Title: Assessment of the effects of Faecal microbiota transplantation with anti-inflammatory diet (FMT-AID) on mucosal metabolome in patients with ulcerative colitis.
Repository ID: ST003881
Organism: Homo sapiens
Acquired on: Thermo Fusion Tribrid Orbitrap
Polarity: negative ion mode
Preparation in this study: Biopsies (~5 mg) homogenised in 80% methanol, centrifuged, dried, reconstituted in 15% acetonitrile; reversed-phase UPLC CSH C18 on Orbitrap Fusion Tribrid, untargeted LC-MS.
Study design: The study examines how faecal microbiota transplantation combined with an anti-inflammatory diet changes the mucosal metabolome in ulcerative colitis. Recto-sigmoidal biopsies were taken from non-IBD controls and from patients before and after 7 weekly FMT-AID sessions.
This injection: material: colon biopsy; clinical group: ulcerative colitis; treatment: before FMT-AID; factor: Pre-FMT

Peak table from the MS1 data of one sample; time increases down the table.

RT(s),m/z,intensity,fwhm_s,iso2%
276,264.091,1.0e4,7,-
276,388.173,1.0e4,16,-
276,233.947,9.8e3,52,-
276,163.941,9.5e3,137,-
276,269.112,7.8e3,11,-
276,225.113,7.3e3,12,-
276,174.960,6.5e3,21,-
278,91.013,5.0e4,11,-
278,242.104,4.1e4,14,-
278,196.985,2.3e4,98,-
278,293.115,1.8e4,11,-
278,89.033,1.5e4,85,-
278,309.113,1.3e4,9,-
278,236.927,1.2e4,171,-
278,299.073,1.1e4,64,-
278,310.092,1.1e4,14,-
278,162.934,9.7e3,18,-
278,359.871,9.5e3,48,-
278,199.098,7.2e3,14,-
278,248.919,6.8e3,9,-
280,201.124,7.5e4,18,-
280,326.125,6.1e4,12,-
280,303.914,4.0e4,164,-
280,316.152,2.5e4,16,-
280,447.192,1.9e4,11,-
280,332.118,1.6e4,14,-
280,342.167,1.4e4,9,-
280,236.093,1.2e4,18,-
280,212.998,1.0e4,48,-
280,127.004,8.0e3,36,-
280,198.041,7.5e3,28,-
281,595.142,8.4e4,11,-
281,299.063,3.0e4,7,-
281,308.118,2.8e4,9,-
281,161.082,1.3e4,30,-
281,328.152,1.2e4,14,-
281,590.126,1.1e4,36,-
281,197.902,1.0e4,169,-
283,225.088,1.0e5,9,-
283,314.172,6.6e4,14,-
283,281.078,4.7e4,12,-
283,226.070,4.3e4,7,-
283,611.137,4.0e4,18,-
283,307.891,2.1e4,165,-
283,423.002,1.9e4,50,-
283,360.124,1.4e4,7,-
283,258.146,1.1e4,25,-
283,312.095,1.0e4,7,-
283,255.096,9.1e3,9,-
283,186.904,9.1e3,27,-
283,238.997,9.0e3,43,-
283,382.160,8.8e3,7,-
283,142.929,8.5e3,44,-
283,241.892,8.4e3,21,-
283,151.023,8.0e3,14,-
283,155.874,6.9e3,14,-
285,267.074,9.2e4,9,-
285,309.109,7.4e4,7,-
285,187.109,6.6e4,20,-
285,449.588,5.9e4,18,-
285,547.190,5.3e4,9,-
285,388.065,3.1e4,249,-
285,353.896,2.5e4,55,-
285,279.135,1.8e4,12,-
285,640.103,1.1e4,16,-
285,139.040,9.9e3,76,-
285,181.051,8.6e3,9,-
285,403.879,7.5e3,30,-
285,103.920,7.2e3,18,-
285,123.028,7.1e3,11,-
285,514.894,6.8e3,14,-
287,346.094,1.1e5,9,-
287,245.097,2.2e4,14,-
287,249.063,2.1e4,7,-
287,673.080,2.0e4,46,-
287,408.065,2.0e4,7,-
287,414.082,2.0e4,7,-
287,353.147,1.8e4,9,-
287,162.934,1.1e4,43,-
287,460.205,1.1e4,12,-
287,205.933,9.7e3,103,-
287,376.086,9.1e3,188,-
287,118.051,7.4e3,23,-
287,433.872,6.7e3,14,-
287,237.062,6.6e3,28,-
289,90.994,4.7e4,18,-
289,373.173,3.2e4,11,-
289,156.067,2.6e4,124,-
289,569.251,2.3e4,11,-
289,403.145,2.2e4,12,-
289,355.162,2.0e4,11,-
289,221.093,2.0e4,7,-
289,269.080,1.5e4,7,-
289,526.208,1.3e4,7,-
289,159.030,1.1e4,426,-
289,435.236,9.9e3,9,-
289,403.184,9.5e3,16,-
289,749.249,9.3e3,14,-
289,116.915,8.6e3,71,-
290,251.114,4.2e4,11,-
290,368.169,3.9e4,7,-
290,300.182,3.2e4,9,-
290,374.157,2.9e4,7,-
290,257.914,2.9e4,180,-
290,343.162,2.1e4,9,-
290,430.140,1.4e4,7,-
290,380.147,1.2e4,14,-
290,304.152,1.0e4,12,-
290,446.226,9.6e3,11,-
290,176.952,8.7e3,73,-
290,384.033,8.4e3,12,-
290,334.141,8.2e3,9,-
290,112.004,6.7e3,36,-
290,208.054,6.5e3,36,-
292,454.231,6.5e4,11,-
292,153.019,3.9e4,9,-
292,376.067,2.8e4,62,-
292,445.104,2.1e4,7,-
292,314.136,1.8e4,16,-
292,355.172,1.6e4,11,-
292,281.112,1.3e4,11,-
292,341.157,1.0e4,7,-
292,497.569,9.3e3,68,-
292,175.061,9.2e3,32,-
292,286.970,7.9e3,64,-
294,245.114,8.6e4,11,-
294,277.120,6.9e4,11,-
294,648.237,5.3e4,9,-
294,387.025,4.9e4,5,-
294,91.013,4.2e4,11,-
294,420.145,4.1e4,11,-
294,400.003,3.7e4,7,-
294,601.142,3.1e4,9,-
294,418.129,2.9e4,7,-
294,227.104,2.1e4,11,-
294,458.087,2.0e4,39,-
294,345.178,2.0e4,30,-
294,359.157,1.6e4,16,-
294,302.136,1.6e4,11,-
294,360.178,1.5e4,14,-
294,284.991,8.9e3,55,-
294,162.982,6.7e3,18,-
294,320.886,6.7e3,27,-
296,221.103,1.1e5,9,-
296,318.029,5.0e4,9,-
296,464.250,4.2e4,9,-
296,88.040,3.7e4,9,-
296,254.080,3.5e4,9,-
296,348.062,3.5e4,7,-
296,354.078,3.2e4,7,-
296,281.099,3.1e4,7,-
296,385.173,2.0e4,9,-
296,317.021,2.0e4,7,-
296,303.081,1.6e4,7,-
296,357.077,1.2e4,7,-
296,420.092,1.2e4,7,-
296,481.241,1.1e4,7,-
296,440.263,9.6e3,7,-
297,438.075,5.5e4,43,-
297,207.087,1.5e4,7,-
297,203.093,1.3e4,7,-
297,186.023,1.2e4,14,-
297,347.040,8.8e3,16,-
297,278.067,7.9e3,11,-
297,248.078,6.8e3,32,-
299,330.077,1.2e5,11,-
299,308.118,6.3e4,9,-
299,206.046,3.4e4,9,-
299,275.089,3.1e4,7,-
299,215.093,2.7e4,36,-
299,179.038,1.7e4,9,-
299,497.145,1.6e4,7,-
299,240.051,1.5e4,14,-
299,244.130,1.5e4,16,-
299,352.059,1.1e4,9,-
299,342.150,9.0e3,14,-
299,100.004,8.0e3,36,-
299,208.934,7.9e3,28,-
299,286.908,7.2e3,25,-
301,263.009,7.8e4,174,-
301,457.586,5.6e4,39,-
301,332.147,4.5e4,11,-
301,549.088,3.7e4,53,-
301,371.901,2.3e4,169,-
301,513.195,2.1e4,7,-
301,489.184,1.9e4,7,-
301,562.120,1.8e4,9,-
301,392.147,1.5e4,11,-
301,352.854,1.3e4,114,-
301,384.936,1.2e4,48,-
301,508.877,8.5e3,25,-
301,225.113,7.2e3,39,-
301,150.982,7.2e3,57,-
301,116.932,7.2e3,23,-
303,91.013,3.3e4,16,-
303,314.172,2.0e4,9,-
303,184.062,1.8e4,12,-
303,302.107,1.6e4,23,-
303,310.116,1.6e4,9,-
303,338.128,1.3e4,7,-
303,271.930,7.2e3,20,-
303,151.023,6.5e3,12,-
305,146.923,3.2e4,84,-
305,306.102,2.3e4,16,-
305,309.113,1.7e4,41,-
305,371.194,1.5e4,11,-
305,279.109,1.3e4,18,-
305,246.968,1.3e4,110,-
305,437.849,8.7e3,27,-
305,135.902,6.6e3,11,-
305,465.085,5.7e3,12,-
306,727.400,6.7e4,9,-
306,335.891,5.9e4,187,11
306,222.985,1.8e4,148,-
306,289.886,1.6e4,176,-
306,272.967,1.5e4,55,-
306,291.884,1.2e4,162,-
306,424.220,1.1e4,7,-
306,498.268,9.2e3,7,-
306,166.059,8.3e3,18,-
306,299.919,7.9e3,36,-
306,433.872,7.6e3,14,-
306,114.056,6.8e3,18,-
306,309.857,6.3e3,12,-
308,189.077,8.4e4,9,-
308,269.114,4.6e4,9,-
308,438.576,1.4e4,52,-
308,322.141,1.4e4,14,-
308,89.015,1.3e4,76,-
308,330.167,9.5e3,18,-
308,326.904,7.3e3,16,-
308,113.061,6.6e3,21,-
308,109.029,6.0e3,11,-
310,488.171,6.7e4,23,-
310,251.104,4.1e4,12,-
310,276.091,3.7e4,27,-
310,216.088,2.2e4,9,-
310,365.884,2.0e4,160,-
310,313.070,1.5e4,69,-
310,583.360,1.4e4,7,-
310,315.168,1.2e4,23,-
310,101.941,1.2e4,178,-
310,154.975,1.2e4,60,-
310,245.103,1.0e4,14,-
310,514.894,9.0e3,18,-
310,258.146,8.6e3,7,-
310,148.939,8.4e3,18,-
312,288.157,1.2e5,12,-
312,149.028,8.3e4,9,-
312,142.051,7.6e4,12,-
312,628.070,4.2e4,119,-
312,645.285,3.0e4,7,-
312,583.274,2.0e4,9,-
312,304.526,1.9e4,103,-
312,459.210,1.8e4,7,-
312,325.862,1.7e4,53,-
312,278.115,1.6e4,9,-
312,273.109,1.5e4,9,-
312,300.157,1.0e4,7,-
312,350.136,8.4e3,7,-
312,341.183,7.8e3,9,-
312,252.904,6.5e3,25,-
312,174.961,5.8e3,23,-
312,174.931,5.8e3,16,-
313,373.173,8.2e4,11,-
313,588.110,5.7e4,48,-
313,243.099,5.2e4,9,-
313,176.039,4.3e4,9,-
313,121.066,1.7e4,9,-
313,251.054,1.5e4,5,-
313,395.156,1.4e4,9,-
313,356.145,1.2e4,16,-
313,385.874,1.1e4,48,-
313,237.930,1.0e4,132,-
313,240.903,8.1e3,11,-
313,143.935,7.3e3,34,-
315,364.153,6.9e4,7,-
315,482.216,4.7e4,7,-
315,71.050,2.2e4,7,-
315,296.125,1.8e4,7,-
315,335.136,1.7e4,12,-
315,298.177,1.6e4,9,-
315,450.089,1.4e4,9,-
315,308.125,1.3e4,7,-
315,510.153,9.1e3,12,-
315,231.871,6.2e3,16,-
317,123.045,1.1e5,9,-
317,202.033,6.1e4,7,-
317,247.014,5.0e4,9,-
317,221.093,4.0e4,11,-
317,261.978,3.6e4,7,-
317,316.152,3.2e4,21,-
317,272.162,3.1e4,11,-
317,199.978,2.2e4,11,-
317,253.031,2.2e4,7,-
317,315.001,2.1e4,7,-
317,165.031,2.0e4,9,-
317,403.184,1.5e4,11,-
317,668.096,1.5e4,119,-
317,458.226,1.0e4,25,-
317,237.908,6.9e3,52,-
319,91.013,4.2e4,18,-
319,245.114,2.2e4,21,-
319,328.152,1.4e4,9,-
319,360.142,1.2e4,7,-
319,302.172,8.9e3,7,-
321,346.162,5.4e4,16,-
321,167.033,2.7e4,9,-
321,229.156,2.3e4,12,-
321,319.140,1.8e4,11,-
321,324.193,1.6e4,21,-
321,305.082,1.5e4,9,-
321,355.199,9.7e3,20,-
321,304.134,9.5e3,7,-
321,169.051,9.4e3,101,-
321,379.051,8.3e3,20,-
321,89.026,6.8e3,14,-
322,251.114,6.0e4,11,-
322,343.097,3.3e4,7,-
322,365.136,2.9e4,9,-
322,407.045,2.8e4,7,-
322,443.993,2.1e4,9,-
322,615.264,1.9e4,7,-
322,243.045,1.4e4,7,-
322,412.220,1.2e4,7,-
322,217.108,5.8e3,14,-
324,429.155,9.2e4,7,-
324,407.173,8.6e4,7,-
324,394.011,7.0e4,9,-
324,348.005,5.5e4,9,-
324,401.028,5.3e4,9,-
324,298.141,5.1e4,11,-
324,254.067,4.1e4,7,-
324,261.041,3.2e4,9,-
324,351.013,2.5e4,9,-
324,461.998,2.5e4,7,-
324,235.109,2.4e4,11,-
324,469.016,2.0e4,9,-
324,393.178,1.7e4,7,-
324,116.931,1.1e4,36,-
324,511.980,1.1e4,7,-
324,349.162,1.1e4,14,-
324,629.074,9.7e3,76,-
326,387.189,5.5e4,11,-
326,236.057,3.4e4,11,-
326,456.210,2.0e4,9,-
326,286.178,1.5e4,9,-
326,284.162,1.3e4,7,-
326,475.033,9.1e3,7,-
326,159.103,8.2e3,41,-
326,345.119,7.7e3,23,-
326,68.996,5.7e3,11,-
328,291.135,1.1e5,9,-
328,142.066,6.9e4,7,-
328,583.361,5.2e4,7,-
328,497.189,5.0e4,7,-
328,349.041,1.5e4,7,-
328,261.128,1.0e4,7,-
328,278.115,1.0e4,7,-
328,258.146,9.3e3,7,-
328,689.075,8.6e3,112,-
329,667.093,5.6e4,128,-
329,259.076,4.2e4,7,-
329,363.178,1.2e4,14,-
329,171.947,9.3e3,132,-
329,174.961,7.2e3,20,-
329,173.118,6.1e3,18,-
331,400.198,1.1e5,9,-
331,227.104,1.1e5,9,-
331,732.289,1.1e5,7,-
331,257.985,3.8e4,5,-
331,331.061,3.8e4,7,-
331,195.052,3.5e4,11,-
331,230.965,3.4e4,5,-
331,372.087,3.2e4,7,-
331,295.128,2.9e4,16,-
331,302.136,2.3e4,12,-
331,328.188,1.7e4,11,-
331,416.215,1.5e4,9,-
331,118.933,1.3e4,492,-
331,405.178,1.2e4,7,-
331,160.893,1.1e4,94,-
333,544.227,6.5e4,9,-
333,502.216,5.4e4,7,-
333,464.171,4.5e4,7,-
333,246.081,4.3e4,7,-
333,393.142,2.4e4,9,-
333,311.009,2.3e4,7,-
333,293.115,2.2e4,11,-
333,192.067,2.1e4,9,-
333,219.088,2.0e4,18,-
333,266.028,1.7e4,7,-
333,199.001,8.9e3,44,-
333,240.903,7.1e3,64,-
333,123.028,6.8e3,39,-
335,249.038,1.0e5,7,-
335,219.051,5.5e4,12,-
335,91.013,3.8e4,14,-
335,319.097,3.5e4,9,-
335,295.140,3.1e4,9,-
